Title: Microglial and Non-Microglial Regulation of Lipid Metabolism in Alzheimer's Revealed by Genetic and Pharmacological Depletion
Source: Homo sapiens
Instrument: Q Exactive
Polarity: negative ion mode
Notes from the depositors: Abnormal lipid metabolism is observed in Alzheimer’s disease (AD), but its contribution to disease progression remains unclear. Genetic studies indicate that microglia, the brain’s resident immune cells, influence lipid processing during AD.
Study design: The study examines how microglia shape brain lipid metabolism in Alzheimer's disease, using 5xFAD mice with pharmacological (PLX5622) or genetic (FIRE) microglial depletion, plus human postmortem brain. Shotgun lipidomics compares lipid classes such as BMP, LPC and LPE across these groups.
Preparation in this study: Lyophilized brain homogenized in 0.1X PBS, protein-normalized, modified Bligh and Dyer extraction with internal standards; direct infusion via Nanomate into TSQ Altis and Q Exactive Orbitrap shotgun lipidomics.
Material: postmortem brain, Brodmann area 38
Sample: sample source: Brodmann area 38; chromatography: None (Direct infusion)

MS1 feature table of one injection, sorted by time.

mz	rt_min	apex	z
880.527	0.04	2.2e4	-
791.550	0.05	2.1e4	-
903.536	0.05	2.0e4	-
848.501	0.07	2.5e4	-
768.507	0.07	1.9e4	-
821.560	0.10	1.3e4	-
845.559	0.10	2.4e4	-
925.803	0.10	1.7e4	-
740.493	0.10	1.5e4	-
736.387	0.11	1.6e4	-
593.868	0.12	3.8e4	-
607.884	0.12	2.3e4	-
604.860	0.12	1.4e4	-
827.556	0.13	2.4e4	-
881.493	0.13	2.0e4	-
817.495	0.13	1.8e4	-
618.875	0.13	1.7e4	-
724.941	0.13	1.5e4	-
994.469	0.16	4.2e4	-
868.519	0.16	3.9e4	1
944.797	0.16	3.8e4	-
889.570	0.16	3.0e4	-
743.435	0.16	2.7e4	-
557.315	0.16	2.6e4	-
934.523	0.16	2.5e4	-
807.566	0.16	2.4e4	-
617.867	0.16	2.3e4	-
979.556	0.16	2.3e4	-
737.438	0.16	2.3e4	-
852.527	0.16	2.0e4	-
800.516	0.16	1.6e4	-
774.500	0.16	1.5e4	-
680.569	0.17	2.7e4	-
782.489	0.17	2.7e4	-
759.494	0.17	2.6e4	-
573.326	0.17	2.5e4	-
595.883	0.17	2.4e4	-
714.996	0.17	2.4e4	-
894.617	0.17	2.2e4	-
780.579	0.17	2.2e4	-
871.563	0.17	2.2e4	-
902.595	0.17	2.2e4	-
912.516	0.17	2.1e4	-
740.480	0.17	2.1e4	-
659.443	0.17	1.9e4	-
750.476	0.17	1.8e4	-
786.559	0.17	5.2e4	-
793.592	0.17	2.7e4	-
901.619	0.17	1.5e4	-
618.875	0.19	2.3e4	-
683.465	0.19	2.1e4	-
777.520	0.19	2.0e4	-
759.512	0.19	1.3e4	-
718.387	0.22	2.0e4	-
863.650	0.23	2.5e4	-
736.387	0.23	2.1e4	-
602.514	0.23	2.1e4	-
918.653	0.23	2.0e4	-
673.548	0.23	1.9e4	-
652.385	0.23	1.9e4	-
627.526	0.23	1.7e4	-
916.493	0.23	1.7e4	-
615.518	0.23	1.6e4	-
675.364	0.23	1.6e4	-
792.547	0.23	4.7e4	-
780.524	0.23	4.6e4	-
678.459	0.23	3.8e4	-
786.559	0.23	3.8e4	-
904.643	0.23	2.9e4	-
793.528	0.23	2.8e4	-
722.464	0.23	2.6e4	-
783.531	0.23	2.5e4	-
889.572	0.23	2.4e4	-
717.520	0.23	2.2e4	-
717.465	0.23	2.1e4	-
756.511	0.23	2.0e4	-
754.491	0.23	1.9e4	-
724.522	0.23	1.8e4	-
852.529	0.23	1.5e4	-
598.427	0.23	1.4e4	-
718.460	0.24	2.6e4	-
756.476	0.24	1.9e4	-
582.373	0.24	1.8e4	-
556.262	0.25	1.5e4	-
843.530	0.27	2.3e4	-
659.442	0.27	2.0e4	-
740.509	0.27	1.9e4	-
930.626	0.27	1.8e4	-
805.495	0.27	1.8e4	-
702.510	0.28	2.8e4	-
878.490	0.28	2.8e4	-
841.528	0.28	2.4e4	-
887.840	0.28	1.9e4	-
881.493	0.28	1.2e4	-
871.546	0.30	1.6e4	-
855.515	0.30	1.5e4	-
588.251	0.30	1.2e4	-
826.481	0.31	1.7e4	-
752.005	0.32	4.0e4	-
842.925	0.32	3.1e4	-
